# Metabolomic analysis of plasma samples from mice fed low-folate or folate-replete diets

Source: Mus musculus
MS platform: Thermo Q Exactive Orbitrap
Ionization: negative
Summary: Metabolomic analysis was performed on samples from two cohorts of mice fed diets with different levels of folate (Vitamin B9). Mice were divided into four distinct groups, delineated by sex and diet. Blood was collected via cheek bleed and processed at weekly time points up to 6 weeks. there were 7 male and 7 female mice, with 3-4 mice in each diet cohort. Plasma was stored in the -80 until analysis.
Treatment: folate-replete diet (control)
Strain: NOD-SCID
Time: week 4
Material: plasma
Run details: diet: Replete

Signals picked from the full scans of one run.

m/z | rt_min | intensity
462.850 | 17.68 | 4.4e4
841.721 | 17.68 | 3.6e4
80.012 | 17.70 | 4.3e5
123.902 | 17.70 | 4.2e5
125.900 | 17.70 | 1.6e5
944.027 | 17.70 | 7.7e4
878.713 | 17.70 | 5.4e4
760.753 | 17.70 | 5.2e4
788.740 | 17.70 | 4.6e4
754.087 | 17.72 | 1.9e5
895.373 | 17.72 | 1.5e5
194.869 | 17.72 | 9.5e4
696.774 | 17.72 | 8.1e4
767.753 | 17.72 | 6.5e4
803.407 | 17.72 | 6.2e4
813.735 | 17.72 | 4.5e4
196.867 | 17.74 | 8.3e4
790.077 | 17.74 | 4.1e4
105.936 | 17.76 | 2.2e5
331.894 | 17.76 | 4.8e4
200.958 | 17.76 | 4.6e4
100.041 | 17.78 | 4.1e4
767.418 | 17.80 | 2.3e5
141.982 | 17.82 | 2.0e5
683.443 | 17.82 | 1.8e5
189.008 | 17.82 | 1.1e5
122.963 | 17.84 | 2.5e5
739.762 | 17.84 | 1.6e5
180.971 | 17.84 | 1.3e5
114.936 | 17.84 | 1.2e5
257.922 | 17.84 | 1.1e5
286.891 | 17.84 | 7.7e4
143.108 | 17.86 | 3.7e5
860.052 | 17.86 | 2.7e5
878.214 | 17.86 | 1.9e5
296.920 | 17.86 | 1.8e5
845.731 | 17.86 | 1.6e5
100.002 | 17.86 | 1.4e5
79.865 | 17.86 | 1.3e5
122.933 | 17.86 | 1.2e5
402.885 | 17.86 | 1.2e5
803.073 | 17.86 | 1.1e5
83.726 | 17.86 | 1.1e5
162.948 | 17.86 | 1.0e5
273.925 | 17.86 | 9.7e4
403.878 | 17.86 | 9.0e4
73.728 | 17.86 | 8.8e4
294.773 | 17.86 | 7.4e4
76.200 | 17.86 | 7.0e4
162.966 | 17.87 | 4.3e5
719.267 | 17.87 | 3.8e5
802.742 | 17.87 | 3.6e5
162.951 | 17.87 | 2.6e5
732.095 | 17.87 | 2.0e5
190.955 | 17.87 | 2.0e5
580.314 | 17.87 | 1.8e5
315.402 | 17.87 | 1.8e5
162.907 | 17.87 | 1.7e5
103.413 | 17.87 | 1.6e5
378.887 | 17.87 | 1.4e5
384.876 | 17.87 | 1.3e5
100.219 | 17.87 | 1.1e5
824.763 | 17.87 | 9.3e4
825.396 | 17.87 | 9.2e4
93.035 | 17.87 | 8.5e4
277.925 | 17.89 | 3.5e5
91.640 | 17.89 | 3.2e5
772.249 | 17.89 | 2.8e5
613.301 | 17.89 | 2.6e5
686.280 | 17.89 | 2.5e5
182.989 | 17.89 | 2.2e5
362.892 | 17.89 | 2.0e5
314.919 | 17.89 | 2.0e5
898.210 | 17.89 | 1.5e5
696.775 | 17.89 | 1.5e5
895.372 | 17.89 | 1.3e5
91.638 | 17.89 | 1.2e5
401.082 | 17.89 | 1.0e5
323.906 | 17.89 | 8.2e4
480.853 | 17.91 | 4.0e5
482.872 | 17.91 | 3.1e5
666.283 | 17.91 | 2.6e5
633.297 | 17.91 | 2.6e5
792.246 | 17.91 | 2.4e5
156.955 | 17.91 | 2.2e5
825.231 | 17.91 | 2.1e5
237.932 | 17.91 | 1.7e5
825.063 | 17.91 | 1.6e5
82.973 | 17.91 | 1.6e5
165.973 | 17.91 | 1.4e5
183.984 | 17.91 | 1.3e5
356.905 | 17.91 | 1.3e5
142.983 | 17.91 | 1.3e5
73.978 | 17.91 | 9.1e4
85.752 | 17.91 | 7.0e4
171.961 | 17.93 | 3.9e5
256.927 | 17.93 | 3.5e5
134.973 | 17.93 | 3.5e5
560.318 | 17.93 | 3.1e5
188.932 | 17.93 | 3.1e5
400.847 | 17.93 | 2.7e5
208.954 | 17.93 | 2.6e5
303.910 | 17.93 | 2.5e5
229.024 | 17.93 | 2.1e5
760.758 | 17.93 | 1.2e5
185.976 | 17.93 | 1.1e5
82.087 | 17.93 | 6.0e4
970.689 | 17.95 | 3.7e5
739.262 | 17.95 | 2.6e5
845.229 | 17.95 | 2.2e5
343.897 | 17.95 | 1.9e5
983.677 | 17.95 | 1.4e5
692.785 | 17.95 | 1.4e5
191.951 | 17.95 | 1.1e5
99.006 | 17.95 | 1.1e5
70.313 | 17.95 | 7.1e4
313.918 | 17.97 | 3.8e5
188.931 | 17.97 | 3.5e5
838.063 | 17.97 | 3.1e5
931.697 | 17.97 | 3.1e5
950.692 | 17.97 | 2.4e5
122.971 | 17.97 | 2.1e5
162.904 | 17.97 | 1.8e5
228.838 | 17.97 | 1.6e5
454.352 | 17.97 | 1.6e5
124.002 | 17.97 | 1.3e5
389.878 | 17.97 | 1.3e5
931.196 | 17.97 | 1.2e5
720.769 | 17.97 | 1.2e5
188.870 | 17.97 | 8.7e4
164.978 | 18.01 | 1.5e5
266.929 | 18.01 | 1.2e5
335.059 | 18.01 | 1.0e5
468.856 | 18.01 | 8.4e4
732.429 | 18.01 | 7.8e4
228.971 | 18.01 | 7.4e4
146.025 | 18.01 | 6.7e4
803.406 | 18.03 | 1.1e5
845.730 | 18.03 | 9.9e4
294.772 | 18.03 | 7.2e4
200.958 | 18.03 | 7.0e4
206.047 | 18.07 | 6.8e4
180.927 | 18.07 | 5.2e4
803.073 | 18.09 | 1.2e5
125.900 | 18.09 | 9.4e4
222.915 | 18.09 | 7.9e4
966.016 | 18.09 | 6.2e4
224.916 | 18.09 | 5.0e4
873.383 | 18.11 | 1.7e5
180.959 | 18.11 | 1.0e5
860.387 | 18.11 | 1.0e5
306.922 | 18.11 | 8.2e4
262.908 | 18.11 | 6.2e4
140.973 | 18.11 | 5.6e4
797.415 | 18.12 | 8.0e4
789.743 | 18.12 | 5.8e4
895.708 | 18.12 | 5.1e4
116.929 | 18.14 | 9.0e4
816.743 | 18.14 | 8.0e4
784.085 | 18.14 | 7.0e4
767.751 | 18.14 | 4.2e4
808.064 | 18.14 | 3.7e4
678.119 | 18.14 | 3.5e4
359.896 | 18.16 | 1.9e5
156.944 | 18.16 | 9.8e4
710.778 | 18.16 | 9.2e4
657.794 | 18.16 | 8.8e4
836.741 | 18.16 | 8.2e4
903.379 | 18.16 | 5.9e4
794.732 | 18.16 | 5.5e4
868.059 | 18.16 | 5.4e4
889.721 | 18.16 | 5.2e4
852.716 | 18.16 | 5.1e4
518.842 | 18.16 | 4.3e4
252.951 | 18.18 | 2.3e5
424.887 | 18.18 | 2.0e5
392.882 | 18.18 | 1.8e5
596.824 | 18.18 | 1.6e5
490.859 | 18.18 | 1.4e5
551.828 | 18.18 | 1.2e5
730.775 | 18.18 | 1.0e5
783.758 | 18.18 | 1.0e5
530.851 | 18.18 | 8.8e4
677.792 | 18.18 | 8.1e4
571.825 | 18.18 | 7.9e4
748.763 | 18.18 | 5.8e4
194.906 | 18.18 | 5.7e4
317.922 | 18.18 | 5.1e4
830.053 | 18.18 | 5.0e4
865.376 | 18.18 | 4.7e4
278.930 | 18.20 | 4.5e5
384.895 | 18.20 | 4.4e5
808.757 | 18.20 | 1.8e5
339.900 | 18.20 | 1.7e5
355.874 | 18.20 | 1.7e5
763.762 | 18.20 | 1.1e5
296.941 | 18.20 | 1.1e5
624.809 | 18.20 | 1.1e5
914.721 | 18.20 | 9.5e4
799.732 | 18.20 | 8.1e4
779.735 | 18.20 | 8.0e4
693.766 | 18.20 | 6.6e4
702.791 | 18.20 | 5.8e4
922.707 | 18.20 | 5.1e4
775.771 | 18.20 | 4.3e4
100.989 | 18.20 | 3.6e4
905.695 | 18.20 | 3.4e4
408.856 | 18.22 | 2.0e5
840.706 | 18.22 | 1.5e5
375.870 | 18.22 | 1.2e5
211.958 | 18.22 | 1.1e5
604.811 | 18.22 | 1.0e5
673.771 | 18.22 | 9.9e4
726.750 | 18.22 | 8.8e4
620.786 | 18.22 | 8.5e4
746.748 | 18.22 | 8.4e4
286.917 | 18.22 | 8.4e4
832.712 | 18.22 | 6.1e4
701.753 | 18.22 | 6.0e4
807.719 | 18.22 | 4.8e4
331.913 | 18.22 | 4.6e4
351.909 | 18.22 | 4.1e4
734.739 | 18.24 | 1.3e5
106.994 | 18.24 | 1.1e5
640.782 | 18.24 | 8.4e4
946.671 | 18.24 | 8.0e4
567.803 | 18.24 | 6.4e4
787.722 | 18.24 | 4.9e4
648.769 | 18.24 | 4.7e4
668.766 | 18.24 | 4.2e4
284.899 | 18.24 | 4.0e4
792.782 | 18.24 | 3.8e4
383.857 | 18.24 | 3.7e4
456.835 | 18.26 | 3.1e5
522.807 | 18.26 | 1.9e5
628.774 | 18.26 | 1.5e5
562.801 | 18.26 | 1.1e5
302.949 | 18.26 | 7.0e4
681.758 | 18.26 | 6.9e4
368.921 | 18.26 | 6.9e4
363.861 | 18.26 | 5.9e4
262.956 | 18.26 | 5.7e4
587.799 | 18.26 | 4.9e4
408.914 | 18.26 | 4.6e4
762.723 | 18.26 | 4.5e4
595.786 | 18.26 | 4.4e4
580.851 | 18.26 | 4.3e4
288.896 | 18.26 | 4.2e4
754.735 | 18.26 | 4.0e4
328.889 | 18.26 | 3.9e4
236.977 | 18.26 | 3.4e4
856.680 | 18.28 | 8.9e4
145.986 | 18.28 | 8.1e4
578.775 | 18.28 | 7.0e4
636.760 | 18.28 | 5.4e4
656.755 | 18.28 | 4.2e4
469.825 | 18.28 | 4.1e4
603.773 | 18.28 | 4.1e4
962.645 | 18.28 | 4.1e4
664.743 | 18.28 | 3.9e4
684.741 | 18.28 | 3.9e4
978.619 | 18.28 | 3.3e4
472.809 | 18.30 | 2.0e5
125.005 | 18.30 | 1.4e5
538.781 | 18.30 | 1.3e5
196.985 | 18.30 | 1.2e5
131.013 | 18.30 | 1.0e5
644.748 | 18.30 | 9.3e4
424.830 | 18.30 | 7.1e4
750.715 | 18.30 | 7.0e4
766.688 | 18.30 | 6.7e4
180.933 | 18.30 | 6.4e4
872.654 | 18.30 | 5.8e4
705.717 | 18.30 | 4.5e4
474.807 | 18.30 | 4.2e4
293.904 | 18.30 | 4.0e4
81.015 | 18.30 | 3.6e4
697.731 | 18.30 | 3.4e4
366.845 | 18.32 | 4.0e5
432.817 | 18.32 | 3.4e5
118.958 | 18.32 | 3.0e5
660.721 | 18.32 | 7.8e4
227.932 | 18.32 | 6.5e4
477.812 | 18.32 | 5.8e4
230.931 | 18.32 | 5.7e4
888.626 | 18.32 | 4.9e4
485.799 | 18.32 | 4.5e4
352.869 | 18.32 | 4.4e4
418.841 | 18.32 | 4.3e4
440.804 | 18.32 | 4.0e4
296.902 | 18.32 | 3.6e4
123.902 | 18.34 | 4.1e5
200.942 | 18.34 | 3.7e5
488.783 | 18.34 | 1.6e5
246.904 | 18.34 | 1.5e5
554.756 | 18.34 | 1.3e5
676.697 | 18.34 | 6.6e4
782.662 | 18.34 | 6.6e4
904.600 | 18.34 | 4.1e4
493.785 | 18.34 | 3.9e4
700.715 | 18.34 | 3.4e4
556.755 | 18.34 | 3.4e4
261.883 | 18.34 | 3.4e4
448.791 | 18.36 | 2.7e5
368.843 | 18.36 | 7.1e4
450.789 | 18.36 | 6.7e4
594.748 | 18.36 | 6.5e4
184.930 | 18.36 | 6.1e4
158.950 | 18.36 | 5.2e4
490.781 | 18.36 | 4.8e4
798.636 | 18.36 | 4.5e4
501.773 | 18.36 | 4.4e4
161.960 | 18.36 | 3.8e4
920.573 | 18.36 | 3.6e4
570.730 | 18.38 | 1.1e5
384.817 | 18.38 | 8.0e4
610.724 | 18.38 | 6.8e4
626.697 | 18.38 | 4.6e4
814.609 | 18.38 | 4.4e4
572.728 | 18.38 | 4.2e4
218.914 | 18.38 | 3.6e4
382.819 | 18.40 | 3.4e5
464.765 | 18.40 | 2.2e5
194.909 | 18.40 | 1.9e5
504.757 | 18.40 | 1.3e5
360.798 | 18.40 | 1.1e5
97.984 | 18.40 | 9.1e4
320.844 | 18.40 | 9.0e4
692.671 | 18.40 | 6.0e4
243.905 | 18.40 | 5.8e4
304.870 | 18.40 | 5.3e4
172.917 | 18.40 | 4.4e4
164.959 | 18.40 | 4.3e4
509.760 | 18.40 | 3.8e4
309.877 | 18.40 | 3.6e4
398.793 | 18.42 | 2.5e5
262.878 | 18.42 | 1.9e5
278.852 | 18.42 | 1.8e5
74.968 | 18.42 | 1.6e5
172.926 | 18.42 | 1.3e5
156.914 | 18.42 | 1.3e5
400.791 | 18.42 | 8.1e4
466.763 | 18.42 | 7.4e4
238.898 | 18.42 | 5.2e4
416.765 | 18.42 | 4.9e4
708.645 | 18.42 | 4.7e4
141.974 | 18.42 | 4.4e4
254.872 | 18.42 | 4.0e4
522.729 | 18.42 | 3.9e4
222.924 | 18.44 | 3.4e5
292.828 | 18.44 | 2.6e5
216.916 | 18.44 | 1.9e5
480.738 | 18.44 | 1.7e5
125.900 | 18.44 | 1.6e5
414.767 | 18.44 | 1.1e5
336.818 | 18.44 | 9.0e4
294.826 | 18.44 | 8.6e4
496.712 | 18.44 | 7.9e4
536.705 | 18.44 | 4.9e4
376.772 | 18.44 | 4.3e4
588.702 | 18.44 | 3.9e4
618.653 | 18.44 | 3.4e4
358.800 | 18.46 | 3.6e5
374.774 | 18.46 | 1.1e5
200.904 | 18.46 | 9.9e4
520.731 | 18.46 | 9.1e4
506.755 | 18.46 | 5.1e4
224.922 | 18.46 | 4.2e4
156.940 | 18.46 | 4.1e4
134.970 | 18.46 | 3.8e4
91.022 | 18.48 | 4.0e5
586.704 | 18.48 | 8.6e4
602.677 | 18.48 | 6.4e4
482.736 | 18.48 | 5.7e4
830.582 | 18.48 | 3.9e4
123.902 | 18.54 | 4.0e5
116.929 | 18.65 | 6.6e4
154.063 | 18.65 | 4.7e4
94.993 | 18.69 | 1.9e5
123.902 | 18.75 | 3.1e5
94.993 | 18.77 | 1.9e5
94.993 | 18.83 | 2.1e5
262.904 | 18.87 | 3.5e4
143.108 | 18.89 | 2.6e5
160.910 | 18.97 | 4.3e4
100.986 | 18.99 | 2.7e5
114.936 | 19.01 | 6.9e4
125.900 | 19.05 | 1.1e5
94.993 | 19.09 | 2.2e5
140.978 | 19.09 | 1.4e5
94.993 | 19.15 | 2.3e5
114.936 | 19.15 | 8.1e4
114.936 | 19.25 | 7.5e4
143.108 | 19.27 | 2.5e5
94.993 | 19.31 | 2.4e5
143.108 | 19.36 | 2.6e5
114.936 | 19.40 | 7.0e4
94.993 | 19.58 | 2.8e5
143.108 | 19.68 | 2.3e5
95.980 | 19.70 | 1.7e5
114.936 | 19.78 | 6.6e4
143.108 | 19.84 | 2.7e5
